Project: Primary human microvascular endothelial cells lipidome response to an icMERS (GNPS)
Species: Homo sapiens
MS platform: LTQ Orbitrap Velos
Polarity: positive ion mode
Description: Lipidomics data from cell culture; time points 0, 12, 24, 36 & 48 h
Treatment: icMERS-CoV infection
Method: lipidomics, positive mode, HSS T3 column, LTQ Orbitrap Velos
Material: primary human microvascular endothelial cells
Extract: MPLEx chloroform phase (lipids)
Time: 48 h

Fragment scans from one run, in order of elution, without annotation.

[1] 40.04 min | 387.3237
Abundant, over 33%: [201.1609]
Less abundant, 8 to 33%: [173.1149, 219.2064, 331.2163, 369.3604]
Low abundance, up to 8%: [217.2513, 243.1837, 370.4247]

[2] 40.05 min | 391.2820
Abundant, over 33%: [113.1094, 149.0394, 279.1707]
Less abundant, 8 to 33%: [167.0506, 261.1566, 335.1426, 373.4084]
Low abundance, up to 8%: [123.1032, 233.1346, 293.3599, 307.2641, 333.3652, 363.1801]

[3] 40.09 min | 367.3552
Abundant, over 33%: [311.2800, 349.3509]
Less abundant, 8 to 33%: [227.1989, 241.2432, 255.1936, 269.2459, 283.2575, 331.3428]
Low abundance, up to 8%: [111.1195, 123.1381, 137.1788, 151.1989, 163.1164, 165.1955, 185.2314, 191.1711, 199.2509, 205.2417, 213.1788, 251.1845, 268.2646, 279.2271, 293.2972, 296.7233, 309.2075, 325.3928, 335.2929, 350.3162]

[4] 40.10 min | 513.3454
Abundant, over 33%: [457.2840]
Less abundant, 8 to 33%: [401.2217, 513.3466]

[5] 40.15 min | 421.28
Abundant, over 33%: [309.1923, 350.2361, 376.3052, 403.4012]
Less abundant, 8 to 33%: [137.0824, 277.2593, 308.2180, 322.2170, 351.1905, 404.4512]
Low abundance, up to 8%: [111.1339, 127.1326, 136.1269, 151.1566, 165.2083, 193.2427, 221.2500, 267.1114, 293.3151, 295.2974, 307.3047, 321.2098, 323.3565, 347.3759, 364.3761, 365.3377, 375.3927, 385.4539]

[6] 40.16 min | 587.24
Abundant, over 33%: [250.1202, 569.5840, 570.2432]
Less abundant, 8 to 33%: [211.2240, 568.6344]
Low abundance, up to 8%: [213.2688, 250.7561, 340.1731, 341.0771, 342.0154, 419.3758, 431.2151, 499.4442, 529.5006, 531.2989, 541.4293, 559.6395]

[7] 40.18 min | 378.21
Abundant, over 33%: [102.0324, 109.1009, 110.0634, 123.1171, 135.1147, 154.0848, 265.9871, 336.3610, 348.3229, 360.3262]

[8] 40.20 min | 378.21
Abundant, over 33%: [348.4184, 360.3819]
Less abundant, 8 to 33%: [99.0407, 113.0569, 115.1112, 141.1674, 192.2424, 264.3002, 318.3068, 320.2985, 361.2879]
Low abundance, up to 8%: [121.1019, 126.1699, 136.1671, 137.0647, 139.1102, 171.1765, 193.1234, 248.2096, 252.2448, 279.1030, 287.9872, 290.2883, 292.1675, 322.3884, 335.3660, 350.3306, 363.8645]

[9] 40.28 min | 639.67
Abundant, over 33%: [314.3431, 326.3366, 579.7019, 583.3578, 621.5536, 622.6077]
Less abundant, 8 to 33%: [369.3346, 433.3936, 527.5402, 563.4158, 565.4975, 581.5681, 582.6407, 584.2435, 603.6904, 604.6569, 607.5529, 631.1281]
Low abundance, up to 8%: [328.4079, 372.2261, 377.6966, 465.4698, 507.4416, 551.6484, 552.6394, 576.6517, 594.2574, 597.4856]

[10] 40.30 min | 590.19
Abundant, over 33%: [531.5458, 532.4667, 571.5938, 572.6770, 573.5917]
Less abundant, 8 to 33%: [306.3141, 308.3365, 377.3517, 472.5614, 490.5537, 529.4813, 530.6756, 533.4703, 543.7738, 544.5345, 545.4850, 553.8024]
Low abundance, up to 8%: [252.2872, 380.3403, 416.4755, 459.9526, 527.6225, 534.5187, 547.2230, 555.6112, 558.5712, 574.8250, 581.7485]

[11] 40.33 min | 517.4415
Abundant, over 33%: [405.3193, 517.4442]
Less abundant, 8 to 33%: [251.1969, 363.3217]
Low abundance, up to 8%: [98.0959, 140.1064, 331.2597, 333.2749, 389.3367, 443.3853, 445.3997, 446.3578, 502.4204]

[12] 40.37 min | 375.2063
Abundant, over 33%: [319.1682]
Less abundant, 8 to 33%: [320.1660, 357.4374]
Low abundance, up to 8%: [123.1403, 135.1292, 137.1473, 189.2400, 207.1925, 263.1589, 293.1437, 358.2611]

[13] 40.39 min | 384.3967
Abundant, over 33%: [310.3087, 323.3289, 366.3708]
Less abundant, 8 to 33%: [324.3600, 328.3566]
Low abundance, up to 8%: [150.0735, 187.1423, 189.0301, 210.8076, 257.9950, 272.2915, 285.2777, 298.3085, 338.3793, 342.3694]

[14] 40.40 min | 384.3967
Abundant, over 33%: [366.3672]
Less abundant, 8 to 33%: [323.3434, 367.2962]
Low abundance, up to 8%: [310.3109, 342.3011]

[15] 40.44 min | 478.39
Abundant, over 33%: [433.2937]
Less abundant, 8 to 33%: [460.4465]
Low abundance, up to 8%: [461.3380]

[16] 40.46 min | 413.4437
Abundant, over 33%: [395.3898, 396.3070]
Less abundant, 8 to 33%: [203.1127, 245.1293, 269.1155, 283.2848, 287.3379, 301.1758, 353.4260, 355.3488, 357.2495, 366.4315, 367.4076, 377.3978]
Low abundance, up to 8%: [123.1526, 175.1119, 217.2300, 231.2871, 281.1665, 291.2899, 302.1411, 315.3672, 325.3226, 329.3111, 339.2267, 358.1990, 371.4370, 397.2963]

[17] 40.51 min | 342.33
Abundant, over 33%: [311.2928]
Less abundant, 8 to 33%: [296.3295, 324.3605]

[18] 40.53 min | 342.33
Abundant, over 33%: [311.3085]
Less abundant, 8 to 33%: [324.3410, 325.3763]
Low abundance, up to 8%: [76.0796, 282.2184, 296.3282, 300.3454]

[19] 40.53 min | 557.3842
Abundant, over 33%: [445.2477, 501.3103]
Less abundant, 8 to 33%: [389.1859]
Low abundance, up to 8%: [109.1008, 123.0800, 123.1160, 295.1461, 427.2353, 483.3001, 539.3578]

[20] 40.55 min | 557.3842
Abundant, over 33%: [501.3284]
Less abundant, 8 to 33%: [292.2357, 539.5570, 540.4538]
Low abundance, up to 8%: [445.2501, 475.3759, 484.3321, 499.5235, 521.5717, 538.7090, 548.8942]

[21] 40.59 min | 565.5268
Abundant, over 33%: [507.3861, 547.4536]
Less abundant, 8 to 33%: [477.5139, 505.5805, 509.1820, 529.5794, 548.4207]
Low abundance, up to 8%: [209.0689, 211.1322, 239.2225, 295.0779, 297.2665, 298.3489, 379.3631, 393.3121, 435.2805, 443.4228, 449.4981, 451.3757, 453.3127, 487.4606, 491.4955, 510.4160, 517.5690, 519.4933, 530.3530, 533.5671, 534.4432]

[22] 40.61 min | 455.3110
Abundant, over 33%: [413.4160, 437.4186, 438.3726]
Less abundant, 8 to 33%: [175.1035, 183.2377, 211.2065, 216.1355, 217.1527, 239.2195, 245.1934, 268.2984, 269.2967, 287.2390, 301.3097, 315.1243, 329.1681, 385.2198, 395.4410, 397.4129, 399.4203, 410.4394, 419.4567, 423.4475, 427.3083, 436.7182]
Low abundance, up to 8%: [155.1165, 240.2933, 325.1296]

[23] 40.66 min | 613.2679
Abundant, over 33%: [557.2708, 595.4956]
Less abundant, 8 to 33%: [300.3402, 357.0602, 501.3856, 517.5054, 553.5319, 554.5782, 555.5130, 556.3479, 577.6324, 581.5475, 594.5230, 596.3916]
Low abundance, up to 8%: [227.1824, 239.1777, 281.0957, 327.2853, 353.1697, 356.0984, 358.0313, 467.1300, 523.7220, 550.3289, 565.2393, 567.5888, 601.9151, 605.0256]

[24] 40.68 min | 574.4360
Abundant, over 33%: [518.4017, 556.4594, 557.4180]
Less abundant, 8 to 33%: [350.3246, 461.3627, 462.5515, 487.2862, 514.4700, 516.5959, 517.5820, 519.4996, 529.4563, 537.5612, 538.5955, 539.5212, 542.8033, 555.5209]
Low abundance, up to 8%: [444.3815, 445.5361, 473.4510, 476.3794, 490.4709, 500.1185, 501.4412, 502.4577, 513.5022, 515.4744, 530.4042]

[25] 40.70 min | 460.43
Abundant, over 33%: [131.0257, 442.3937]
Less abundant, 8 to 33%: [113.0570, 404.3357, 443.3895]
Low abundance, up to 8%: [109.0273, 111.1155, 123.0825, 125.0543, 127.1365, 149.1055, 153.1407, 155.0471, 163.1380, 167.1299, 173.1939, 191.1537, 338.2676, 359.4205, 377.2656, 400.4086, 402.3636, 403.3001, 405.3133, 415.3027, 425.3943, 432.4012, 451.8072]

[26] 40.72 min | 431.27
Abundant, over 33%: [375.2084]
Less abundant, 8 to 33%: [314.3380, 413.3677]
Low abundance, up to 8%: [376.0951]

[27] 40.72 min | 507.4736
Abundant, over 33%: [109.1005, 123.1162, 151.1474, 489.4643]
Less abundant, 8 to 33%: [95.0847, 97.1004, 111.0798, 111.1161, 121.1004, 125.1318, 137.0955, 137.1318, 139.1111, 140.1427, 149.1316, 163.1473, 165.1629, 177.1629, 191.1786, 471.4530]
Low abundance, up to 8%: [127.1110, 135.1162, 138.1271, 179.1787, 193.1945, 205.1943, 233.2253, 284.3293]

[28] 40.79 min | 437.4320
Abundant, over 33%: [109.1233, 123.1112, 125.0803, 137.1027, 151.1386, 165.1830, 193.2201, 381.3263, 401.4300, 419.4071]
Less abundant, 8 to 33%: [95.0833, 127.1070, 139.1309, 149.1886, 153.1473, 179.1852, 191.1602, 207.1739, 221.2692, 233.1990, 235.2586, 249.2720, 275.3332, 359.4425, 377.4365, 391.3975, 392.3453, 393.4511]

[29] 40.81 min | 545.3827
Abundant, over 33%: [489.2732, 500.3639, 527.4567]
Less abundant, 8 to 33%: [471.3249, 499.3925, 528.5081]
Low abundance, up to 8%: [233.1875, 306.2159, 307.1743, 377.4602, 391.3109, 403.2690, 431.5197, 433.3477, 459.3669, 485.4124, 487.5895, 501.4635, 503.4969, 510.5070, 526.6275]

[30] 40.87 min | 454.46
Abundant, over 33%: [436.3942, 437.4201]
Less abundant, 8 to 33%: [267.2923, 394.3625, 399.2207]
Low abundance, up to 8%: [155.2010, 193.1802, 239.2761, 245.2936, 287.2262, 297.2404, 315.2160, 329.2598, 336.9976, 341.3247, 352.3736, 354.3890, 368.3517, 370.3213, 391.4070, 396.1635, 398.3403, 408.3705, 413.3215, 418.3811, 419.3048, 422.5129, 423.3841]

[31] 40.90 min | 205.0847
Abundant, over 33%: [121.1008, 135.1159, 149.0600, 149.1312, 155.9610, 163.1473, 170.9639, 174.8945, 177.0928, 177.1275, 205.0855]
Less abundant, 8 to 33%: [114.8532, 156.9926]

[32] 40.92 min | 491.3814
Abundant, over 33%: [473.4779]
Less abundant, 8 to 33%: [433.4341, 455.4439]
Low abundance, up to 8%: [123.1253, 165.1648, 264.2232, 335.3214, 351.3342, 363.3033, 393.3956, 434.3821, 435.3406, 445.5294, 446.4130, 456.4298, 474.4669]

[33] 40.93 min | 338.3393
Abundant, over 33%: [303.2729, 321.3107]
Low abundance, up to 8%: [111.1375, 123.0796, 125.1477, 142.1805, 163.1884, 170.0795, 184.1623, 191.1707, 198.2197, 212.2358, 226.2879, 240.1981, 254.2566, 268.3067, 282.2761, 320.3770, 322.0156]

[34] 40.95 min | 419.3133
Abundant, over 33%: [127.1144, 275.1013]
Less abundant, 8 to 33%: [85.1172, 149.0147, 181.1589, 261.1190, 289.2594, 293.1491, 321.2919, 363.2437, 401.3805]
Low abundance, up to 8%: [113.0539, 141.1563, 163.0985, 167.1575, 179.1065, 359.3356, 361.4355, 362.4010, 383.4401, 402.3685]

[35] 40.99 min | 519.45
Abundant, over 33%: [406.3191, 407.3073, 519.4507]
Less abundant, 8 to 33%: [501.4578, 504.4171]
Low abundance, up to 8%: [251.1534, 363.3194, 364.2984, 365.2981, 405.3174, 413.3502, 446.5196, 447.4523, 461.4232, 463.2213, 483.4702, 502.4101, 503.4046]

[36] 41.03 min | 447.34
Abundant, over 33%: [141.1430, 289.0779, 307.2721, 391.1952, 429.3299]
Less abundant, 8 to 33%: [85.0965, 99.1062, 149.0979, 363.3176, 430.3494]
Low abundance, up to 8%: [123.1244, 163.1413, 167.1001, 191.1928, 205.2296, 209.1346, 265.1827, 277.3274, 293.1844, 305.2479, 308.2607, 321.3150, 335.3622, 351.3321, 403.4281, 405.4353, 419.3697, 431.0999]

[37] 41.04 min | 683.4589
Abundant, over 33%: [314.3403, 370.4017, 500.4412]
Less abundant, 8 to 33%: [283.2616, 300.3260, 624.4313]
Low abundance, up to 8%: [109.0999, 129.1697, 163.2070, 244.8227, 265.9510, 275.8613, 307.2576, 342.3792, 372.2864, 459.5630, 559.4897, 567.3117, 579.6584, 590.0016]

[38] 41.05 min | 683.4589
Abundant, over 33%: [666.1865]
Less abundant, 8 to 33%: [314.3109, 370.3740, 624.6047]
Low abundance, up to 8%: [309.2548, 429.1379, 475.4115, 623.7366, 625.5835, 627.5607, 638.3651, 665.0033, 666.9210]

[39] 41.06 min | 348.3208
Abundant, over 33%: [348.3232]
Low abundance, up to 8%: [95.0847, 109.1009, 123.1161, 137.0967, 162.8574, 219.9400, 222.9874, 270.1559, 302.1589, 330.3128]

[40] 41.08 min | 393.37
Abundant, over 33%: [393.3708]
Less abundant, 8 to 33%: [95.0848, 97.1005, 109.1006, 111.1163, 113.0591, 123.1163, 137.1318, 155.1059, 375.3603]
Low abundance, up to 8%: [99.0798, 121.1005, 123.0799, 125.1316, 135.1161, 137.0957, 141.0910, 149.1316, 151.1475, 165.1631, 183.1372, 189.1628, 197.1535, 317.3204, 335.3290, 351.3608, 357.3505, 376.2576]

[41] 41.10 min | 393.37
Abundant, over 33%: [375.3956, 376.2880]
Less abundant, 8 to 33%: [109.1077, 123.1403, 151.1614, 165.1660, 309.3806, 317.3871, 335.3437, 357.3602]
Low abundance, up to 8%: [111.1094, 125.1618, 149.0909, 155.0499, 179.2221, 183.1833, 189.1819, 193.2050, 207.2492, 239.2425, 249.2832, 253.3182, 263.2311, 267.3240, 281.2378, 295.3323, 323.3282, 351.4090]

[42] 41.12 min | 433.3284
Abundant, over 33%: [127.0917, 141.1218, 275.0833, 289.0972]
Less abundant, 8 to 33%: [149.0117, 293.1374, 307.1834]
Low abundance, up to 8%: [375.3359, 415.3216]

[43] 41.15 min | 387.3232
Abundant, over 33%: [201.1051]
Less abundant, 8 to 33%: [173.1388, 219.1382, 243.1773, 369.3392]
Low abundance, up to 8%: [187.1764, 217.2407, 261.2425, 331.1872, 352.3945, 359.2499, 370.4263]

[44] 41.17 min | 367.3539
Abundant, over 33%: [349.3517, 367.3584]
Less abundant, 8 to 33%: [241.2003, 255.2162, 269.3119, 283.2529, 297.3402, 311.2203]
Low abundance, up to 8%: [99.1073, 109.0588, 123.1542, 125.1355, 139.1289, 165.1925, 171.2030, 181.1976, 185.1802, 199.1575, 213.1709, 223.1888, 227.1590, 268.3271, 284.3325, 293.3182, 309.2088, 310.2644, 317.2885, 350.4283]

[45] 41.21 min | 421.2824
Abundant, over 33%: [309.1893, 350.2439, 376.4104, 403.3929]
Less abundant, 8 to 33%: [136.0394, 151.1506, 308.1674, 321.2336, 322.3245, 351.3463, 385.4211, 404.4534]
Low abundance, up to 8%: [123.0597, 125.1054, 183.0320, 193.2411, 251.2350, 263.3029, 267.3111, 275.3157, 277.2532, 295.2410, 305.3213, 310.2213, 361.3978, 363.4080, 365.3723]

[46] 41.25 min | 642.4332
Abundant, over 33%: [625.4556]
Less abundant, 8 to 33%: [624.6626]
Low abundance, up to 8%: [328.3464, 329.2880, 519.3026, 607.4171]

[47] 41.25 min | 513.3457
Abundant, over 33%: [457.2843]
Less abundant, 8 to 33%: [401.2220, 513.3468]

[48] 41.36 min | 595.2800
Abundant, over 33%: [322.0379, 578.1860]
Less abundant, 8 to 33%: [239.2664, 539.4274, 576.6704]
Low abundance, up to 8%: [521.3365, 535.4451, 537.6563, 563.4882]

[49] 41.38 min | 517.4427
Abundant, over 33%: [405.3381, 517.4375]
Less abundant, 8 to 33%: [363.3311, 502.4380]
Low abundance, up to 8%: [445.4291]

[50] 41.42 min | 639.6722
Abundant, over 33%: [583.2951, 621.4981]
Less abundant, 8 to 33%: [326.3760, 576.4418, 579.5455, 581.4438, 582.3835, 584.2794, 603.8715, 622.5427]
Low abundance, up to 8%: [341.3919, 351.4157, 353.3677, 391.2834, 419.4826, 433.3351, 449.3045, 507.4871, 515.3660, 522.4902, 537.5223, 551.4295, 555.3904, 562.5860, 565.4375, 593.6340, 604.6733, 611.3920]

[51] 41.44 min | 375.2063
Abundant, over 33%: [319.1469]
Less abundant, 8 to 33%: [320.2423]
Low abundance, up to 8%: [263.1662, 357.3837, 358.2630]
